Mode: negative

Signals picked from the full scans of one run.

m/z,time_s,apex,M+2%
142.897,319,1.6e1,-
401.812,319,1.6e1,-
178.843,319,1.4e1,-
304.786,321,1.7e1,-
140.902,321,1.7e1,-
492.099,322,1.7e1,-
547.146,324,1.4e1,-
174.864,324,1.0e1,-
244.868,324,9.9e0,-
385.103,324,8.1e0,-
597.148,324,3.0e0,-
246.934,325,1.6e1,-
243.865,325,1.0e1,-
298.794,325,9.8e0,-
144.894,328,2.4e1,-
436.041,329,1.6e1,-
242.867,329,9.1e0,-
436.048,331,1.6e1,-
316.864,331,6.1e0,-
877.072,331,4.1e0,-
757.243,333,2.4e1,-
148.901,333,1.5e1,-
296.786,333,5.3e0,-
578.154,334,2.1e1,-
248.942,334,2.0e1,-
190.889,334,1.5e1,-
140.898,335,1.5e1,-
496.726,335,7.1e0,-
611.155,335,6.1e0,-
101.970,337,4.1e0,-
142.894,338,1.7e1,-
307.790,338,7.7e0,-
302.785,340,1.4e1,-
100.932,340,7.1e0,-
250.943,341,2.2e1,-
200.890,341,8.1e0,-
436.033,344,1.5e1,-
242.865,344,1.0e1,-
117.929,344,5.1e0,-
184.895,344,5.1e0,-
305.798,345,1.0e1,-
247.943,347,1.0e1,-
611.153,347,7.1e0,-
163.890,347,6.2e0,-
143.899,348,1.7e1,-
142.894,348,1.6e1,-
246.941,348,1.6e1,-
429.797,348,8.1e0,-
100.938,348,6.1e0,-
297.803,348,4.1e0,-
103.925,349,1.0e1,-
304.780,350,1.5e1,-
178.843,350,1.3e1,-
303.784,350,1.0e1,-
459.764,350,3.2e0,-
140.901,352,1.7e1,-
137.009,354,1.7e1,-
142.898,355,1.1e1,-
202.899,355,8.1e0,-
104.936,355,4.1e0,-
851.350,356,1.4e1,-
220.831,356,8.1e0,-
182.864,356,4.1e0,-
246.938,357,1.9e1,-
223.063,357,1.1e1,-
148.900,359,1.6e1,-
306.072,359,7.1e0,-
200.893,360,1.4e1,-
115.919,361,1.3e1,-
192.887,362,5.1e0,-
455.125,365,1.1e1,-
542.732,365,9.1e0,-
143.897,366,2.0e1,-
307.787,366,9.1e0,-
176.842,367,1.1e1,-
260.820,367,9.1e0,-
118.926,367,3.0e0,-
308.778,368,8.1e0,-
218.829,368,8.1e0,-
302.786,369,1.3e1,-
247.938,369,1.0e1,-
174.865,370,9.1e0,-
695.093,371,1.5e1,-
100.936,371,8.7e0,-
734.061,371,7.1e0,-
145.900,372,1.4e1,-
200.897,372,1.3e1,-
737.087,372,1.2e1,-
819.328,374,6.1e0,-
142.896,375,2.0e1,-
519.316,375,1.5e1,-
577.150,375,4.1e0,-
306.789,376,1.2e1,-
117.928,376,5.1e0,-
365.743,376,4.1e0,-
101.970,377,8.1e0,-
103.922,377,4.1e0,-
244.863,379,9.1e0,-
305.783,379,7.1e0,-
246.868,379,6.1e0,-
154.944,380,8.1e0,-
220.827,380,6.1e0,-
393.024,381,1.0e1,-
401.136,381,9.1e0,-
200.900,381,6.1e0,-
739.210,382,7.1e0,-
187.883,382,7.1e0,-
134.900,383,7.1e0,-
250.943,386,1.3e1,-
308.789,386,1.3e1,-
103.920,386,8.1e0,-
243.864,386,7.1e0,-
223.062,386,6.1e0,-
178.848,387,1.7e1,-
146.938,387,1.0e1,-
187.893,387,8.6e0,-
134.895,387,6.1e0,-
805.326,387,6.1e0,-
176.854,388,1.5e1,-
461.773,388,5.1e0,-
238.870,388,4.1e0,-
246.942,390,1.6e1,-
148.904,390,1.2e1,-
112.985,390,7.1e0,-
344.870,391,8.1e0,-
117.931,392,7.1e0,-
611.156,392,6.1e0,-
144.897,393,1.8e1,-
136.902,393,5.1e0,-
293.753,394,4.1e0,-
436.048,396,1.2e1,-
418.796,396,5.9e0,-
104.932,396,5.1e0,-
348.855,396,3.0e0,-
306.073,399,1.6e1,-
178.841,399,1.4e1,-
146.940,399,1.2e1,-
182.857,399,9.1e0,-
342.861,399,6.2e0,-
258.823,399,6.1e0,-
140.902,401,1.8e1,-
117.928,401,8.1e0,-
628.652,401,5.1e0,-
145.902,402,1.3e1,-
597.262,402,1.2e1,-
137.011,402,1.2e1,-
112.987,402,5.1e0,-
162.841,402,5.1e0,-
102.947,404,1.2e1,-
305.793,404,1.0e1,-
114.939,404,5.1e0,-
103.925,404,5.1e0,-
731.593,404,4.7e0,-
218.828,405,7.1e0,-
306.787,406,7.9e0,-
839.306,407,5.1e0,-
142.889,408,1.7e1,-
148.900,408,1.7e1,-
305.787,409,1.4e1,-
306.083,410,8.1e0,-
240.861,411,1.1e1,-
118.928,411,8.1e0,-
245.822,411,4.1e0,-
436.047,412,1.1e1,-
117.927,412,8.1e0,-
145.898,413,1.0e1,-
189.888,414,9.1e0,-
102.953,415,1.0e1,-
270.872,416,1.1e1,-
461.776,416,4.1e0,-
140.905,417,1.3e1,-
304.787,417,9.9e0,-
136.896,417,4.5e0,-
176.854,419,1.5e1,-
145.902,419,1.2e1,-
260.821,419,1.1e1,-
248.808,419,6.1e0,-
144.896,420,2.1e1,-
250.943,420,1.7e1,-
146.940,421,8.1e0,-
137.010,422,1.2e1,-
304.793,423,1.4e1,-
259.822,423,6.1e0,-
187.893,423,5.2e0,-
216.829,424,7.9e0,-
200.896,425,1.1e1,-
190.886,426,1.3e1,-
114.932,426,3.2e0,-
178.848,427,1.9e1,-
1016.353,427,1.1e1,-
306.787,429,8.2e0,-
176.849,430,1.0e1,-
240.862,430,9.1e0,-
102.948,431,1.3e1,-
145.899,431,1.2e1,-
401.811,432,1.0e1,-
316.756,432,3.0e0,-
238.876,433,6.1e0,-
853.452,434,1.5e1,-
260.822,434,7.1e0,-
